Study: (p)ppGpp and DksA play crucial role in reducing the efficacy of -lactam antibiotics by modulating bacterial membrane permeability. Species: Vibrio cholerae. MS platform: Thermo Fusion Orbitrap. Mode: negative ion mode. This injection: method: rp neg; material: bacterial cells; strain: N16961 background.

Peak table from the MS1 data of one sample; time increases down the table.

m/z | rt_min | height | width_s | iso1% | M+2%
155.010 | 11.69 | 1.5e4 | 52 | - | -
98.939 | 11.69 | 1.4e4 | 73 | - | -
255.026 | 11.69 | 1.3e4 | 74 | - | -
170.987 | 11.69 | 9.3e3 | 60 | - | -
253.011 | 11.69 | 8.9e3 | 67 | - | -
233.004 | 11.69 | 8.4e3 | 99 | - | -
142.992 | 11.69 | 8.0e3 | 83 | - | -
227.011 | 11.69 | 7.7e3 | 75 | - | -
301.012 | 11.69 | 7.3e3 | 73 | - | -
399.010 | 11.69 | 7.2e3 | 66 | - | -
401.042 | 11.69 | 7.0e3 | 37 | - | -
257.002 | 11.69 | 6.1e3 | 9 | - | -
274.993 | 11.69 | 5.9e3 | 30 | - | -
497.005 | 11.69 | 5.7e3 | 30 | - | -
529.011 | 11.69 | 5.5e3 | 30 | - | -
617.004 | 11.69 | 5.0e3 | 18 | - | -
216.993 | 11.69 | 4.7e3 | 23 | - | -
250.995 | 11.72 | 1.3e4 | 76 | - | -
236.999 | 11.72 | 1.2e4 | 51 | - | -
369.000 | 11.72 | 1.2e4 | 105 | - | -
286.996 | 11.72 | 1.2e4 | 103 | - | -
367.020 | 11.72 | 1.0e4 | 51 | - | -
419.032 | 11.72 | 9.7e3 | 73 | - | -
481.013 | 11.72 | 9.5e3 | 78 | - | -
315.007 | 11.72 | 9.4e3 | 50 | - | -
128.997 | 11.72 | 9.2e3 | 91 | - | -
306.999 | 11.72 | 9.1e3 | 98 | - | -
102.932 | 11.72 | 8.9e3 | 68 | - | -
433.012 | 11.72 | 8.8e3 | 66 | - | -
206.989 | 11.72 | 8.7e3 | 73 | - | -
688.712 | 11.72 | 8.5e3 | 21 | - | -
333.018 | 11.72 | 8.3e3 | 103 | - | -
230.986 | 11.72 | 8.2e3 | 80 | - | -
501.036 | 11.72 | 8.1e3 | 71 | - | -
118.927 | 11.72 | 8.0e3 | 92 | - | -
133.008 | 11.72 | 7.7e3 | 59 | - | -
447.008 | 11.72 | 7.5e3 | 69 | - | -
205.029 | 11.72 | 7.3e3 | 15 | - | -
274.996 | 11.72 | 6.9e3 | 21 | - | -
287.012 | 11.72 | 6.7e3 | 87 | - | -
92.996 | 11.72 | 6.6e3 | 43 | - | -
143.035 | 11.72 | 6.0e3 | 11 | - | -
508.985 | 11.72 | 5.7e3 | 20 | - | -
463.002 | 11.72 | 5.4e3 | 16 | - | -
543.009 | 11.72 | 5.4e3 | 20 | - | -
168.992 | 11.72 | 5.3e3 | 20 | - | -
632.430 | 11.75 | 1.9e4 | 14 | - | -
788.418 | 11.75 | 1.9e4 | 36 | - | -
168.989 | 11.75 | 1.8e4 | 80 | - | -
159.007 | 11.75 | 1.5e4 | 105 | - | -
245.002 | 11.75 | 1.5e4 | 128 | - | -
212.996 | 11.75 | 1.3e4 | 75 | - | -
94.995 | 11.75 | 1.1e4 | 59 | - | -
319.003 | 11.75 | 1.1e4 | 55 | - | -
772.453 | 11.75 | 9.7e3 | 34 | - | -
418.996 | 11.75 | 9.6e3 | 75 | - | -
204.993 | 11.75 | 9.4e3 | 28 | - | -
269.006 | 11.75 | 7.6e3 | 78 | - | -
633.036 | 11.75 | 7.4e3 | 62 | - | -
211.000 | 11.75 | 7.1e3 | 16 | - | -
287.033 | 11.75 | 7.0e3 | 82 | - | -
269.002 | 11.75 | 5.7e3 | 37 | - | -
703.512 | 11.78 | 2.3e4 | 50 | - | -
180.989 | 11.78 | 2.0e4 | 82 | - | -
802.473 | 11.78 | 1.8e4 | 20 | 51 | -
254.990 | 11.78 | 1.3e4 | 55 | - | -
222.984 | 11.78 | 1.2e4 | 73 | - | -
336.993 | 11.78 | 1.2e4 | 62 | - | -
118.992 | 11.78 | 1.1e4 | 53 | - | -
190.994 | 11.78 | 1.1e4 | 78 | - | -
224.996 | 11.78 | 1.1e4 | 36 | - | -
338.989 | 11.78 | 1.0e4 | 53 | - | -
722.507 | 11.78 | 9.9e3 | 27 | - | -
458.989 | 11.78 | 9.6e3 | 48 | - | -
365.004 | 11.78 | 8.7e3 | 50 | - | -
146.987 | 11.78 | 7.6e3 | 48 | - | -
572.998 | 11.78 | 7.2e3 | 50 | - | -
173.003 | 11.78 | 7.2e3 | 99 | - | -
705.471 | 11.78 | 7.2e3 | 20 | - | -
371.015 | 11.78 | 6.6e3 | 23 | - | -
731.487 | 11.78 | 6.6e3 | 39 | - | -
413.005 | 11.78 | 6.3e3 | 50 | - | -
265.011 | 11.78 | 6.1e3 | 34 | - | -
236.996 | 11.78 | 6.0e3 | 11 | - | -
322.977 | 11.78 | 5.8e3 | 32 | - | -
113.002 | 11.78 | 5.4e3 | 32 | - | -
195.005 | 11.78 | 5.4e3 | 23 | - | -
221.004 | 11.78 | 5.3e3 | 32 | - | -
150.999 | 11.82 | 1.1e4 | 50 | - | -
212.979 | 11.82 | 1.0e4 | 64 | - | -
200.998 | 11.82 | 1.0e4 | 105 | - | -
91.012 | 11.82 | 9.9e3 | 25 | - | -
127.001 | 11.82 | 9.8e3 | 115 | - | -
808.422 | 11.82 | 9.5e3 | 16 | - | -
84.951 | 11.82 | 7.3e3 | 20 | - | -
948.408 | 11.82 | 7.1e3 | 9 | - | -
242.986 | 11.82 | 6.8e3 | 78 | - | -
842.417 | 11.82 | 6.5e3 | 13 | - | -
236.979 | 11.82 | 6.0e3 | 18 | - | -
391.226 | 11.82 | 5.5e3 | 23 | - | -
183.007 | 11.82 | 5.0e3 | 30 | - | -
469.284 | 11.84 | 3.5e4 | 11 | 21 | -
671.466 | 11.84 | 3.2e4 | 50 | - | -
268.986 | 11.84 | 1.3e4 | 60 | - | -
139.076 | 11.84 | 1.1e4 | 36 | - | -
643.435 | 11.84 | 9.7e3 | 34 | - | -
272.981 | 11.84 | 9.6e3 | 78 | - | -
114.990 | 11.84 | 9.0e3 | 43 | - | -
746.452 | 11.87 | 3.0e4 | 21 | 38 | -
99.926 | 11.87 | 2.8e4 | 75 | - | -
192.989 | 11.87 | 1.8e4 | 80 | - | -
173.926 | 11.87 | 1.7e4 | 27 | - | -
129.936 | 11.87 | 1.5e4 | 27 | - | -
814.437 | 11.87 | 1.4e4 | 16 | - | -
304.987 | 11.87 | 1.1e4 | 80 | - | -
761.459 | 11.87 | 1.1e4 | 16 | - | -
785.459 | 11.87 | 1.0e4 | 16 | - | -
386.990 | 11.87 | 9.9e3 | 82 | - | -
835.441 | 11.87 | 9.9e3 | 14 | - | -
305.918 | 11.87 | 7.8e3 | 19 | - | -
441.127 | 11.87 | 6.7e3 | 9 | - | -
112.971 | 11.87 | 5.7e3 | 25 | - | -
130.051 | 11.87 | 5.4e3 | 14 | - | -
137.035 | 11.87 | 5.2e3 | 20 | - | -
117.928 | 11.90 | 3.4e4 | 82 | - | -
131.944 | 11.90 | 3.2e4 | 75 | - | -
773.471 | 11.90 | 2.5e4 | 20 | 33 | -
777.504 | 11.90 | 2.2e4 | 20 | 42 | -
82.954 | 11.90 | 2.2e4 | 32 | - | -
159.979 | 11.90 | 2.0e4 | 66 | - | -
912.454 | 11.90 | 1.7e4 | 16 | 39 | -
849.445 | 11.90 | 1.6e4 | 18 | 49 | -
167.932 | 11.90 | 1.3e4 | 23 | - | -
954.426 | 11.90 | 1.3e4 | 16 | - | -
772.469 | 11.90 | 1.2e4 | 12 | - | -
799.487 | 11.90 | 1.1e4 | 18 | - | -
892.455 | 11.90 | 9.5e3 | 20 | 78 | -
855.462 | 11.90 | 9.0e3 | 13 | - | -
354.219 | 11.90 | 8.9e3 | 53 | - | -
365.141 | 11.90 | 8.7e3 | 25 | - | -
828.488 | 11.90 | 8.6e3 | 10 | - | -
452.278 | 11.90 | 8.0e3 | 34 | - | -
260.902 | 11.90 | 6.0e3 | 18 | - | -
178.949 | 11.93 | 3.0e4 | 39 | - | -
850.483 | 11.93 | 1.6e4 | 20 | 64 | -
813.490 | 11.93 | 1.6e4 | 21 | 47 | -
114.934 | 11.93 | 1.6e4 | 76 | - | -
294.885 | 11.93 | 1.5e4 | 23 | - | -
133.923 | 11.93 | 1.3e4 | 37 | - | -
172.868 | 11.93 | 9.9e3 | 29 | - | -
841.459 | 11.93 | 9.7e3 | 13 | - | -
243.890 | 11.93 | 8.9e3 | 11 | - | -
899.506 | 11.93 | 8.7e3 | 21 | 74 | -
235.858 | 11.93 | 7.2e3 | 16 | - | -
903.429 | 11.93 | 7.1e3 | 9 | - | -
918.471 | 11.93 | 6.2e3 | 7 | - | -
160.976 | 11.96 | 2.6e4 | 57 | - | -
138.871 | 11.96 | 2.2e4 | 16 | - | -
379.156 | 11.96 | 2.0e4 | 27 | - | -
164.836 | 11.96 | 1.6e4 | 20 | - | -
182.861 | 11.96 | 1.6e4 | 16 | - | -
502.860 | 11.96 | 1.4e4 | 18 | - | -
146.901 | 11.96 | 9.3e3 | 18 | - | -
434.872 | 11.96 | 8.8e3 | 19 | - | -
748.448 | 11.96 | 8.1e3 | 20 | - | -
126.881 | 11.96 | 7.4e3 | 20 | - | -
676.456 | 11.96 | 7.0e3 | 14 | - | -
159.982 | 11.96 | 6.6e3 | 39 | - | -
136.932 | 11.96 | 5.8e3 | 26 | - | -
322.887 | 11.96 | 5.3e3 | 20 | - | -
166.924 | 11.99 | 3.4e4 | 30 | - | -
182.859 | 11.99 | 2.0e4 | 18 | - | -
389.892 | 11.99 | 1.8e4 | 18 | - | -
188.894 | 11.99 | 1.7e4 | 25 | - | -
799.454 | 11.99 | 1.7e4 | 18 | 43 | -
356.924 | 11.99 | 1.6e4 | 30 | - | -
873.491 | 11.99 | 1.6e4 | 18 | 60 | -
190.891 | 11.99 | 1.5e4 | 25 | - | -
328.881 | 11.99 | 1.3e4 | 22 | - | -
184.858 | 11.99 | 1.2e4 | 14 | - | -
91.013 | 11.99 | 1.2e4 | 50 | - | -
199.849 | 11.99 | 1.1e4 | 14 | - | -
338.894 | 11.99 | 1.0e4 | 18 | - | -
233.861 | 11.99 | 1.0e4 | 18 | - | -
362.873 | 11.99 | 9.6e3 | 27 | - | -
330.878 | 11.99 | 8.8e3 | 18 | - | -
119.907 | 11.99 | 8.3e3 | 21 | - | -
387.115 | 11.99 | 7.8e3 | 41 | - | -
396.868 | 11.99 | 7.0e3 | 27 | - | -
318.852 | 11.99 | 6.0e3 | 18 | - | -
486.882 | 11.99 | 4.6e3 | 16 | - | -
195.855 | 12.02 | 3.4e4 | 14 | - | -
130.983 | 12.02 | 2.3e4 | 78 | - | -
208.936 | 12.02 | 2.3e4 | 32 | - | -
138.869 | 12.02 | 2.2e4 | 18 | - | -
156.930 | 12.02 | 2.0e4 | 36 | - | -
181.917 | 12.02 | 1.9e4 | 34 | - | -
627.281 | 12.02 | 1.7e4 | 16 | 48 | -
457.879 | 12.02 | 1.6e4 | 21 | - | -
148.950 | 12.02 | 1.6e4 | 43 | - | -
158.928 | 12.02 | 1.5e4 | 27 | - | -
430.860 | 12.02 | 1.5e4 | 20 | - | -
570.847 | 12.02 | 1.4e4 | 20 | - | -
545.229 | 12.02 | 1.4e4 | 23 | - | -
234.912 | 12.02 | 1.4e4 | 35 | - | -
317.893 | 12.02 | 1.3e4 | 32 | - | -
110.943 | 12.02 | 1.2e4 | 37 | - | -
871.476 | 12.02 | 1.1e4 | 20 | - | -
140.868 | 12.02 | 1.1e4 | 14 | - | -
218.982 | 12.02 | 1.1e4 | 32 | - | -
144.904 | 12.02 | 8.3e3 | 30 | - | -
797.438 | 12.02 | 8.0e3 | 16 | - | -
388.874 | 12.02 | 7.5e3 | 27 | - | -
373.914 | 12.02 | 7.4e3 | 21 | - | -
447.850 | 12.02 | 7.1e3 | 20 | - | -
279.867 | 12.02 | 7.0e3 | 30 | - | -
514.821 | 12.02 | 6.0e3 | 20 | - | -
515.838 | 12.02 | 5.9e3 | 14 | - | -
614.273 | 12.05 | 3.5e4 | 16 | 55 | -
368.890 | 12.05 | 3.4e4 | 29 | - | -
576.864 | 12.05 | 2.5e4 | 25 | - | -
321.904 | 12.05 | 2.5e4 | 25 | - | -
202.918 | 12.05 | 1.5e4 | 29 | - | -
334.898 | 12.05 | 1.3e4 | 29 | - | -
305.927 | 12.05 | 1.3e4 | 21 | - | -
249.905 | 12.05 | 1.2e4 | 27 | - | -
219.845 | 12.05 | 1.2e4 | 36 | - | -
216.937 | 12.05 | 1.2e4 | 36 | - | -
638.834 | 12.05 | 1.2e4 | 20 | - | -
268.907 | 12.05 | 1.1e4 | 25 | - | -
163.897 | 12.05 | 1.1e4 | 34 | - | -
199.851 | 12.05 | 1.0e4 | 16 | - | -
492.899 | 12.05 | 9.6e3 | 32 | - | -
634.823 | 12.05 | 8.3e3 | 21 | - | -
227.967 | 12.05 | 7.9e3 | 50 | - | -
278.908 | 12.05 | 7.6e3 | 20 | - | -
201.848 | 12.05 | 7.6e3 | 13 | - | -
344.911 | 12.05 | 7.2e3 | 23 | - | -
450.263 | 12.05 | 7.1e3 | 30 | - | -
256.881 | 12.05 | 7.0e3 | 18 | - | -
183.914 | 12.05 | 7.0e3 | 27 | - | -
192.890 | 12.05 | 6.4e3 | 18 | - | -
154.898 | 12.05 | 5.8e3 | 18 | - | -
224.999 | 12.05 | 5.2e3 | 21 | - | -
300.902 | 12.08 | 3.3e4 | 29 | - | -
294.954 | 12.08 | 3.3e4 | 44 | - | -
104.954 | 12.08 | 3.1e4 | 30 | - | -
543.213 | 12.08 | 2.7e4 | 29 | 29 | -
436.877 | 12.08 | 2.0e4 | 32 | - | -
266.910 | 12.08 | 1.9e4 | 29 | - | -
424.912 | 12.08 | 1.6e4 | 25 | - | -
525.867 | 12.08 | 1.3e4 | 27 | - | -
480.310 | 12.08 | 1.1e4 | 14 | - | -
406.881 | 12.08 | 1.0e4 | 21 | - | -
320.887 | 12.08 | 9.5e3 | 44 | - | -
571.245 | 12.08 | 9.1e3 | 26 | - | -
404.882 | 12.08 | 8.3e3 | 25 | - | -
284.925 | 12.08 | 7.9e3 | 37 | - | -
706.822 | 12.08 | 7.9e3 | 21 | - | -
358.861 | 12.08 | 7.7e3 | 21 | - | -
521.855 | 12.08 | 7.1e3 | 37 | - | -
260.916 | 12.08 | 6.9e3 | 52 | - | -
308.907 | 12.08 | 5.9e3 | 11 | - | -
601.266 | 12.08 | 5.8e3 | 11 | - | -
360.858 | 12.08 | 4.8e3 | 18 | - | -
215.922 | 12.11 | 3.5e4 | 29 | - | -
200.920 | 12.11 | 2.2e4 | 37 | - | -
243.956 | 12.11 | 2.1e4 | 25 | - | -
402.885 | 12.11 | 1.5e4 | 32 | - | -
385.880 | 12.11 | 1.3e4 | 34 | - | -
308.916 | 12.11 | 1.2e4 | 30 | - | -
370.887 | 12.11 | 1.2e4 | 28 | - | -
302.899 | 12.11 | 1.1e4 | 36 | - | -
324.869 | 12.11 | 1.0e4 | 25 | - | -
352.912 | 12.11 | 1.0e4 | 30 | - | -
566.835 | 12.11 | 1.0e4 | 20 | - | -
593.854 | 12.11 | 1.0e4 | 30 | - | -
228.903 | 12.11 | 9.0e3 | 34 | - | -
336.895 | 12.11 | 8.8e3 | 20 | - | -
392.856 | 12.11 | 8.4e3 | 23 | - | -
452.851 | 12.11 | 8.0e3 | 27 | - | -
438.874 | 12.11 | 6.9e3 | 37 | - | -
290.874 | 12.11 | 6.8e3 | 30 | - | -
326.866 | 12.11 | 6.7e3 | 29 | - | -
286.970 | 12.11 | 6.4e3 | 27 | - | -
640.840 | 12.11 | 6.0e3 | 32 | - | -
609.828 | 12.11 | 5.8e3 | 20 | - | -
463.896 | 12.14 | 2.2e4 | 39 | - | -
462.880 | 12.14 | 2.1e4 | 36 | - | -
531.884 | 12.14 | 1.6e4 | 41 | - | -
504.865 | 12.14 | 1.5e4 | 36 | - | -
379.931 | 12.14 | 1.3e4 | 23 | - | -
384.863 | 12.14 | 1.3e4 | 30 | - | -
411.882 | 12.14 | 1.2e4 | 46 | - | -
524.850 | 12.14 | 1.2e4 | 32 | - | -
572.852 | 12.14 | 1.1e4 | 37 | - | -
456.862 | 12.14 | 1.1e4 | 34 | - | -
296.890 | 12.14 | 1.1e4 | 30 | - | -
198.932 | 12.14 | 9.4e3 | 20 | - | -
412.899 | 12.14 | 9.1e3 | 28 | - | -
394.853 | 12.14 | 8.7e3 | 20 | - | -
666.843 | 12.14 | 8.7e3 | 30 | - | -
453.867 | 12.14 | 8.7e3 | 25 | - | -
311.935 | 12.14 | 8.7e3 | 36 | - | -
254.906 | 12.14 | 7.2e3 | 37 | - | -
246.937 | 12.14 | 7.2e3 | 42 | - | -
401.853 | 12.14 | 5.9e3 | 32 | - | -
339.883 | 12.14 | 5.4e3 | 37 | - | -
130.957 | 12.14 | 5.4e3 | 43 | - | -
419.875 | 12.14 | 5.0e3 | 23 | - | -
494.836 | 12.14 | 4.7e3 | 9 | - | -
292.987 | 12.14 | 4.5e3 | 21 | - | -
162.940 | 12.17 | 1.3e4 | 34 | - | -
592.838 | 12.17 | 1.2e4 | 27 | - | -
498.848 | 12.17 | 1.2e4 | 25 | - | -
479.870 | 12.17 | 1.1e4 | 25 | - | -
322.893 | 12.17 | 9.3e3 | 36 | - | -
660.825 | 12.17 | 8.8e3 | 25 | - | -
185.911 | 12.17 | 8.7e3 | 32 | - | -
228.964 | 12.17 | 8.6e3 | 43 | - | -
328.904 | 12.17 | 8.5e3 | 43 | - | -
712.839 | 12.17 | 8.2e3 | 37 | - | -
343.895 | 12.17 | 7.8e3 | 27 | - | -
656.813 | 12.17 | 5.7e3 | 12 | - | -
480.886 | 12.17 | 5.6e3 | 21 | - | -
548.874 | 12.17 | 5.3e3 | 32 | - | -
145.950 | 12.17 | 5.0e3 | 21 | - | -
394.892 | 12.20 | 2.9e4 | 44 | - | -
362.941 | 12.20 | 2.7e4 | 41 | 18 | 18
204.957 | 12.20 | 1.2e4 | 41 | - | -
311.944 | 12.20 | 1.2e4 | 46 | - | -
349.912 | 12.20 | 1.1e4 | 37 | - | -
547.857 | 12.20 | 1.0e4 | 34 | - | -
112.940 | 12.20 | 8.6e3 | 30 | - | -
376.904 | 12.20 | 6.0e3 | 41 | - | -
325.907 | 12.20 | 5.9e3 | 44 | - | -
469.841 | 12.20 | 5.5e3 | 18 | - | -
410.866 | 12.20 | 5.5e3 | 11 | - | -
313.881 | 12.20 | 5.0e3 | 39 | - | -
734.830 | 12.20 | 4.8e3 | 16 | - | -
147.970 | 12.20 | 4.4e3 | 55 | - | -
264.935 | 12.23 | 2.1e4 | 34 | - | -
374.907 | 12.23 | 1.9e4 | 39 | - | -
644.851 | 12.23 | 1.7e4 | 27 | - | -
400.909 | 12.23 | 1.6e4 | 41 | - | -
417.900 | 12.23 | 8.8e3 | 37 | - | -
510.882 | 12.23 | 8.7e3 | 35 | - | -
520.839 | 12.23 | 8.6e3 | 18 | - | -
249.964 | 12.23 | 8.2e3 | 39 | - | -
270.906 | 12.23 | 7.0e3 | 34 | - | -
281.925 | 12.23 | 6.5e3 | 28 | - | -
230.900 | 12.23 | 6.2e3 | 23 | - | -
582.809 | 12.23 | 5.7e3 | 21 | - | -
340.900 | 12.23 | 4.7e3 | 78 | - | -
582.881 | 12.26 | 2.3e4 | 32 | - | -
530.867 | 12.26 | 1.7e4 | 36 | - | -
323.909 | 12.26 | 1.7e4 | 46 | - | -
174.002 | 12.26 | 1.6e4 | 44 | - | -
598.855 | 12.26 | 1.5e4 | 32 | - | -
442.894 | 12.26 | 1.2e4 | 51 | - | -
599.871 | 12.26 | 1.1e4 | 37 | - | -
485.887 | 12.26 | 8.5e3 | 27 | - | -
396.891 | 12.26 | 8.4e3 | 28 | - | -
430.928 | 12.26 | 7.7e3 | 43 | - | -
604.872 | 12.26 | 7.4e3 | 23 | - | -
589.843 | 12.26 | 6.9e3 | 32 | - | -
296.951 | 12.26 | 5.8e3 | 23 | - | -
553.875 | 12.26 | 5.7e3 | 39 | - | -
661.841 | 12.26 | 5.7e3 | 32 | - | -
118.931 | 12.26 | 5.3e3 | 32 | - | -
239.988 | 12.26 | 4.7e3 | 41 | - | -
501.860 | 12.26 | 4.3e3 | 11 | - | -
468.897 | 12.29 | 1.7e4 | 25 | - | -
469.913 | 12.29 | 1.4e4 | 43 | - | -
240.929 | 12.29 | 1.2e4 | 48 | - | -
615.845 | 12.29 | 1.2e4 | 27 | - | -
170.944 | 12.29 | 1.2e4 | 43 | - | -
350.929 | 12.29 | 9.7e3 | 67 | - | -
473.853 | 12.29 | 5.4e3 | 16 | - | -
526.856 | 12.29 | 5.3e3 | 23 | - | -
76.988 | 12.29 | 5.1e3 | 69 | - | -
621.862 | 12.29 | 5.1e3 | 20 | - | -
780.826 | 12.29 | 4.2e3 | 16 | - | -
112.970 | 12.29 | 3.3e3 | 21 | - | -
332.922 | 12.32 | 2.1e4 | 37 | - | -
401.926 | 12.32 | 1.9e4 | 67 | - | -
244.972 | 12.32 | 1.0e4 | 41 | - | -
391.897 | 12.32 | 9.4e3 | 48 | - | -
458.869 | 12.32 | 8.7e3 | 25 | - | -
560.887 | 12.32 | 8.4e3 | 23 | - | -
390.881 | 12.32 | 6.3e3 | 30 | - | -
257.919 | 12.32 | 5.6e3 | 36 | - | -
407.871 | 12.32 | 5.4e3 | 35 | - | -
204.925 | 12.32 | 3.9e3 | 16 | - | -
283.264 | 12.32 | 3.3e3 | 21 | - | -
650.868 | 12.35 | 1.2e4 | 25 | - | -
588.826 | 12.35 | 7.3e3 | 32 | - | -
150.947 | 12.35 | 6.1e3 | 34 | - | -
578.869 | 12.35 | 5.7e3 | 62 | - | -
193.035 | 12.35 | 4.2e3 | 14 | - | -
